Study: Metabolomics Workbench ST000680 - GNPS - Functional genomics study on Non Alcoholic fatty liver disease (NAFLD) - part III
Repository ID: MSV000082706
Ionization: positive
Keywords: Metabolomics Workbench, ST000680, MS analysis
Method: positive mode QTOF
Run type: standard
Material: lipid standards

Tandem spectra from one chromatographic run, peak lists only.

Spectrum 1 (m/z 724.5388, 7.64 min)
mz:495.263 height:3
mz:496.268 height:5
mz:551.328 height:4
mz:552.331 height:10
mz:607.390 height:5
mz:608.394 height:21
mz:663.453 height:9
mz:664.456 height:100

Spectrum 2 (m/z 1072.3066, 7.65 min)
mz:221.086 height:1
mz:223.063 height:1
mz:266.998 height:1
mz:281.050 height:5
mz:297.081 height:1
mz:341.017 height:5
mz:355.069 height:17
mz:371.100 height:16
mz:415.035 height:1
mz:429.088 height:11
mz:445.119 height:11
mz:503.107 height:6
mz:519.138 height:2
mz:577.124 height:2
mz:799.179 height:1
mz:1021.235 height:1
mz:1037.269 height:13
mz:1072.305 height:100

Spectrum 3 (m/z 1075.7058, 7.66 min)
mz:355.069 height:5
mz:356.069 height:4
mz:357.067 height:3
mz:371.100 height:4
mz:372.103 height:4
mz:373.098 height:4
mz:413.264 height:13
mz:429.090 height:2
mz:430.088 height:3
mz:431.085 height:3
mz:446.123 height:2
mz:447.121 height:3
mz:685.431 height:100
mz:1040.271 height:5
mz:1041.254 height:3
mz:1075.705 height:95

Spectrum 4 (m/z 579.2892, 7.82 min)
mz:301.141 height:100
mz:579.290 height:24

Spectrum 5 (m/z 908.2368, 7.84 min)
mz:207.032 height:1
mz:223.065 height:2
mz:266.990 height:1
mz:281.039 height:1
mz:281.052 height:3
mz:297.074 height:2
mz:299.060 height:2
mz:341.011 height:5
mz:355.070 height:15
mz:371.099 height:14
mz:415.039 height:1
mz:429.090 height:8
mz:445.120 height:11
mz:503.095 height:2
mz:519.129 height:2
mz:519.157 height:1
mz:521.090 height:1
mz:908.232 height:100

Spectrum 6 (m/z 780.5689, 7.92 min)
mz:118.042 height:1
mz:118.122 height:18
mz:222.046 height:1
mz:744.452 height:18
mz:745.581 height:1
mz:745.638 height:10
mz:763.668 height:2
mz:780.567 height:100

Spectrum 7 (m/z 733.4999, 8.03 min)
mz:71.058 height:1
mz:71.065 height:4
mz:733.511 height:100

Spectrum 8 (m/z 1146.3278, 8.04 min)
mz:221.084 height:1
mz:266.999 height:1
mz:281.050 height:3
mz:297.079 height:1
mz:341.018 height:3
mz:355.069 height:14
mz:371.099 height:12
mz:415.039 height:1
mz:429.087 height:11
mz:445.117 height:9
mz:503.107 height:4
mz:519.138 height:2
mz:577.119 height:1
mz:651.145 height:1
mz:873.204 height:1
mz:1095.264 height:1
mz:1111.284 height:14
mz:1146.324 height:100

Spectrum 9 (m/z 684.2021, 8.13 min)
mz:147.068 height:1
mz:207.031 height:3
mz:221.081 height:4
mz:266.999 height:2
mz:281.051 height:5
mz:295.101 height:2
mz:341.017 height:12
mz:355.069 height:8
mz:400.975 height:2
mz:400.994 height:1
mz:415.042 height:1
mz:429.087 height:19
mz:445.121 height:1
mz:489.054 height:2
mz:651.145 height:1
mz:667.468 height:2
mz:682.022 height:1
mz:684.198 height:100

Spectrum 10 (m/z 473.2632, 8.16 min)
mz:59.062 height:18
mz:195.099 height:4
mz:412.937 height:6
mz:412.984 height:1
mz:413.247 height:3
mz:413.266 height:15
mz:413.288 height:3
mz:414.272 height:5
mz:473.256 height:100

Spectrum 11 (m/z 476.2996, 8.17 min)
mz:86.072 height:27
mz:88.114 height:3
mz:89.057 height:4
mz:133.080 height:8
mz:167.992 height:10
mz:229.148 height:5
mz:403.224 height:9
mz:420.364 height:31
mz:441.314 height:22
mz:459.267 height:31
mz:459.289 height:24
mz:476.304 height:100

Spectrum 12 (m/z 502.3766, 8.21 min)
mz:88.115 height:4
mz:112.096 height:3
mz:247.196 height:1
mz:291.239 height:4
mz:359.193 height:22
mz:485.343 height:40
mz:502.372 height:100

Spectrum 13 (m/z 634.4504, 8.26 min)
mz:109.105 height:2
mz:291.237 height:5
mz:406.311 height:3
mz:617.414 height:21
mz:617.435 height:17
mz:634.453 height:100

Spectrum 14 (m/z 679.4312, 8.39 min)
mz:399.112 height:2
mz:455.177 height:9
mz:511.240 height:57
mz:567.305 height:28
mz:581.537 height:4
mz:623.363 height:31
mz:662.460 height:3
mz:663.454 height:6
mz:679.433 height:100

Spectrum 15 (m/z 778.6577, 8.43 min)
mz:116.143 height:2
mz:193.015 height:3
mz:221.045 height:9
mz:237.043 height:2
mz:461.290 height:3
mz:473.331 height:13
mz:491.344 height:3
mz:579.532 height:6
mz:713.572 height:2
mz:718.479 height:3
mz:725.608 height:4
mz:731.582 height:2
mz:743.620 height:64
mz:761.622 height:9
mz:778.656 height:100

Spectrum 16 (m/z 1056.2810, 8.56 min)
mz:266.999 height:1
mz:281.052 height:3
mz:297.081 height:1
mz:341.017 height:4
mz:355.069 height:11
mz:371.102 height:14
mz:429.087 height:7
mz:445.119 height:11
mz:503.105 height:1
mz:519.138 height:2
mz:593.166 height:1
mz:1056.275 height:100

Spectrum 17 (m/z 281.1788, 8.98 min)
mz:121.028 height:4
mz:122.031 height:3
mz:123.034 height:3
mz:149.022 height:56
mz:150.026 height:82
mz:151.028 height:100
mz:205.086 height:4
mz:206.088 height:9
mz:207.091 height:22

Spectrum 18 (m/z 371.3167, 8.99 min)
mz:59.064 height:100
mz:101.061 height:29
mz:129.052 height:85
mz:129.067 height:16
mz:147.060 height:26
mz:259.189 height:58
mz:268.981 height:24
mz:292.878 height:49
mz:311.001 height:13

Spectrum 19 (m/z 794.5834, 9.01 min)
mz:132.139 height:26
mz:699.277 height:2
mz:794.587 height:100

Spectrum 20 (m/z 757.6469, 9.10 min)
mz:59.064 height:3
mz:214.154 height:2
mz:503.110 height:4
mz:699.484 height:1
mz:757.644 height:100

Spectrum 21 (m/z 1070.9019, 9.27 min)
mz:413.266 height:87
mz:663.461 height:7
mz:680.616 height:100
mz:1070.898 height:95

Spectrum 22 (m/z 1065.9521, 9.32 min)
mz:149.023 height:12
mz:167.029 height:4
mz:279.152 height:8
mz:391.262 height:16
mz:391.289 height:100
mz:640.609 height:41
mz:640.641 height:94
mz:675.671 height:53
mz:680.630 height:47
mz:1065.947 height:50

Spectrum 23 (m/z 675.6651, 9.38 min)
mz:360.350 height:14
mz:640.627 height:100
mz:658.641 height:3
mz:675.661 height:15

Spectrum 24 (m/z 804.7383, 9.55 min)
mz:223.062 height:4
mz:266.996 height:3
mz:281.053 height:7
mz:297.083 height:4
mz:341.016 height:4
mz:355.071 height:21
mz:356.071 height:4
mz:371.101 height:23
mz:372.101 height:5
mz:413.266 height:95
mz:414.269 height:100
mz:429.081 height:5
mz:430.080 height:3
mz:445.114 height:8
mz:744.464 height:15
mz:744.620 height:10
mz:786.665 height:4
mz:804.737 height:43

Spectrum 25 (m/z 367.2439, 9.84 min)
mz:88.112 height:100
mz:89.116 height:36

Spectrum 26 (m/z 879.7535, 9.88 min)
mz:267.006 height:5
mz:281.059 height:5
mz:297.085 height:4
mz:341.016 height:6
mz:355.069 height:7
mz:355.095 height:6
mz:356.067 height:7
mz:357.066 height:5
mz:371.101 height:9
mz:371.123 height:4
mz:372.097 height:5
mz:373.099 height:9
mz:445.122 height:12
mz:446.110 height:4
mz:447.115 height:8
mz:819.444 height:19
mz:819.825 height:5
mz:879.751 height:100

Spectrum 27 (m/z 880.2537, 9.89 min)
mz:207.023 height:9
mz:223.059 height:9
mz:283.048 height:5
mz:341.023 height:13
mz:355.071 height:17
mz:356.075 height:10
mz:357.081 height:8
mz:371.093 height:14
mz:373.095 height:5
mz:429.085 height:24
mz:431.078 height:6
mz:431.099 height:6
mz:445.119 height:7
mz:446.112 height:5
mz:447.106 height:8
mz:820.450 height:32
mz:861.891 height:10
mz:880.252 height:100

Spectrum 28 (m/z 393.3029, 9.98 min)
mz:57.072 height:3
mz:71.087 height:6
mz:72.089 height:2
mz:113.133 height:4
mz:149.023 height:100
mz:150.026 height:87
mz:151.027 height:55
mz:167.032 height:12
mz:168.037 height:12
mz:169.038 height:10
mz:262.154 height:3
mz:263.153 height:4
mz:280.160 height:9
mz:281.168 height:14
mz:297.915 height:3
mz:332.954 height:3

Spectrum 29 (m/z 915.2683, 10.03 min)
mz:73.044 height:2
mz:207.036 height:5
mz:221.083 height:2
mz:223.061 height:5
mz:266.996 height:7
mz:281.049 height:19
mz:297.077 height:3
mz:341.013 height:11
mz:355.071 height:54
mz:371.100 height:53
mz:429.088 height:22
mz:445.120 height:22
mz:503.100 height:7
mz:519.143 height:2
mz:915.265 height:100

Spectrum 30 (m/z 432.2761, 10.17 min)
mz:88.114 height:3
mz:119.085 height:22
mz:133.085 height:6
mz:135.081 height:11
mz:154.121 height:16
mz:397.305 height:5
mz:415.209 height:100
mz:432.277 height:77

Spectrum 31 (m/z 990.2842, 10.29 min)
mz:267.001 height:2
mz:281.054 height:3
mz:341.018 height:8
mz:355.071 height:16
mz:356.064 height:6
mz:371.100 height:15
mz:372.096 height:3
mz:429.089 height:9
mz:430.088 height:2
mz:431.085 height:1
mz:445.124 height:8
mz:503.095 height:1
mz:905.243 height:2
mz:905.269 height:7
mz:907.309 height:1
mz:908.251 height:1
mz:908.293 height:14
mz:990.284 height:100

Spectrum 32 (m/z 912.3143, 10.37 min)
mz:606.848 height:1
mz:607.849 height:19
mz:608.855 height:21
mz:609.863 height:16
mz:610.871 height:11
mz:611.878 height:10
mz:612.884 height:6
mz:613.889 height:2
mz:912.312 height:100

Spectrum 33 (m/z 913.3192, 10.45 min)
mz:607.851 height:3
mz:608.859 height:29
mz:609.865 height:34
mz:610.871 height:29
mz:611.878 height:20
mz:612.883 height:12
mz:613.889 height:5
mz:614.890 height:1
mz:910.399 height:1
mz:913.318 height:100

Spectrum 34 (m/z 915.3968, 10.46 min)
mz:609.864 height:12
mz:610.871 height:95
mz:611.878 height:100
mz:612.884 height:69
mz:613.889 height:29
mz:614.893 height:4
mz:912.407 height:2

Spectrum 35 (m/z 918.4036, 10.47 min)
mz:612.885 height:24
mz:613.890 height:100
mz:614.897 height:25
mz:915.414 height:2

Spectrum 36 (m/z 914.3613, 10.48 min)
mz:608.859 height:9
mz:609.864 height:87
mz:610.871 height:100
mz:611.878 height:72
mz:612.884 height:41
mz:613.889 height:17

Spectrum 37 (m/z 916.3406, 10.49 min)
mz:610.868 height:5
mz:611.878 height:41
mz:612.885 height:39
mz:613.890 height:15
mz:614.895 height:2
mz:916.337 height:100

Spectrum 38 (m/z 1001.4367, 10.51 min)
mz:101.111 height:2
mz:102.128 height:7
mz:818.517 height:4
mz:916.255 height:2
mz:919.240 height:4
mz:919.285 height:31
mz:919.325 height:1
mz:921.303 height:5
mz:983.320 height:6
mz:1001.448 height:100

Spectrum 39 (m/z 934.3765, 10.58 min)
mz:612.884 height:2
mz:613.889 height:17
mz:614.889 height:2
mz:628.913 height:4
mz:629.920 height:32
mz:630.926 height:2
mz:645.933 height:1
mz:899.753 height:1
mz:917.749 height:1
mz:917.787 height:1
mz:934.378 height:100

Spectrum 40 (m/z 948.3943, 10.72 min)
mz:610.869 height:1
mz:611.882 height:7
mz:612.882 height:9
mz:613.867 height:2
mz:613.894 height:3
mz:614.890 height:1
mz:642.918 height:2
mz:642.939 height:1
mz:643.934 height:19
mz:644.941 height:18
mz:645.944 height:7
mz:646.938 height:1
mz:888.615 height:2
mz:930.173 height:1
mz:931.701 height:2
mz:945.360 height:1
mz:945.384 height:1
mz:948.393 height:100

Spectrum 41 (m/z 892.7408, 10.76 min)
mz:323.095 height:13
mz:323.112 height:4
mz:351.128 height:2
mz:575.378 height:34
mz:603.409 height:3
mz:815.624 height:6
mz:827.657 height:99
mz:845.651 height:6
mz:845.690 height:3
mz:857.709 height:100
mz:875.724 height:27
mz:892.743 height:93

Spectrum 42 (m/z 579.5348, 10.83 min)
mz:301.141 height:100
mz:579.533 height:55

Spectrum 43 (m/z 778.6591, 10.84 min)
mz:116.143 height:24
mz:136.957 height:3
mz:193.012 height:2
mz:193.021 height:4
mz:209.010 height:5
mz:221.048 height:26
mz:237.042 height:8
mz:371.318 height:2
mz:461.288 height:19
mz:473.331 height:38
mz:725.580 height:13
mz:725.619 height:4
mz:731.584 height:2
mz:743.612 height:100
mz:743.676 height:15
mz:761.609 height:21
mz:761.658 height:3
mz:778.666 height:81

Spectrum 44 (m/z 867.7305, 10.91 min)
mz:253.252 height:2
mz:579.533 height:74
mz:580.536 height:100
mz:865.041 height:2

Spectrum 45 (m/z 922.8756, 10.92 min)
mz:74.097 height:100

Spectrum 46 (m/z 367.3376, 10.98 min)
mz:88.113 height:100
mz:89.116 height:36
mz:367.336 height:13

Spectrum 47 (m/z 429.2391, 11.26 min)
mz:59.062 height:1
mz:88.116 height:2
mz:102.128 height:2
mz:269.038 height:2
mz:295.193 height:1
mz:308.956 height:1
mz:324.957 height:1
mz:341.015 height:2
mz:371.155 height:3
mz:383.329 height:13
mz:383.354 height:1
mz:429.240 height:100

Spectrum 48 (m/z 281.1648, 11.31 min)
mz:121.028 height:4
mz:122.032 height:3
mz:123.035 height:2
mz:149.022 height:60
mz:150.026 height:79
mz:151.028 height:100
mz:205.086 height:5
mz:206.087 height:9
mz:207.091 height:23
mz:281.164 height:27

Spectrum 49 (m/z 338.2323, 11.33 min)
mz:59.063 height:100
mz:60.065 height:16
mz:60.083 height:21
mz:88.118 height:2
mz:205.088 height:2
mz:256.259 height:5
mz:279.157 height:6
mz:280.102 height:2
mz:321.319 height:8

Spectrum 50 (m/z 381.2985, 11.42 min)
mz:60.083 height:3
mz:102.128 height:100
mz:103.132 height:42
mz:149.024 height:2
mz:280.164 height:2
mz:320.942 height:3

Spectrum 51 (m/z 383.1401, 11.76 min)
mz:301.140 height:100
mz:383.141 height:11

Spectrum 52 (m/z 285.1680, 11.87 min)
mz:88.116 height:2
mz:142.089 height:3
mz:155.030 height:16
mz:162.985 height:1
mz:173.041 height:3
mz:181.012 height:6
mz:181.044 height:2
mz:199.030 height:1
mz:201.121 height:2
mz:208.030 height:1
mz:224.973 height:2
mz:225.038 height:2
mz:225.993 height:1
mz:226.996 height:39
mz:229.102 height:9
mz:241.073 height:2
mz:267.247 height:5
mz:285.166 height:100

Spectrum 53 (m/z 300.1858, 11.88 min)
mz:81.069 height:8
mz:88.111 height:12
mz:102.130 height:13
mz:130.938 height:16
mz:177.118 height:8
mz:180.976 height:12
mz:188.003 height:36
mz:197.951 height:20
mz:198.909 height:7
mz:239.999 height:38
mz:247.166 height:15
mz:247.236 height:7
mz:265.198 height:37
mz:265.244 height:40
mz:282.280 height:9
mz:283.177 height:100
mz:283.222 height:15
mz:283.262 height:32
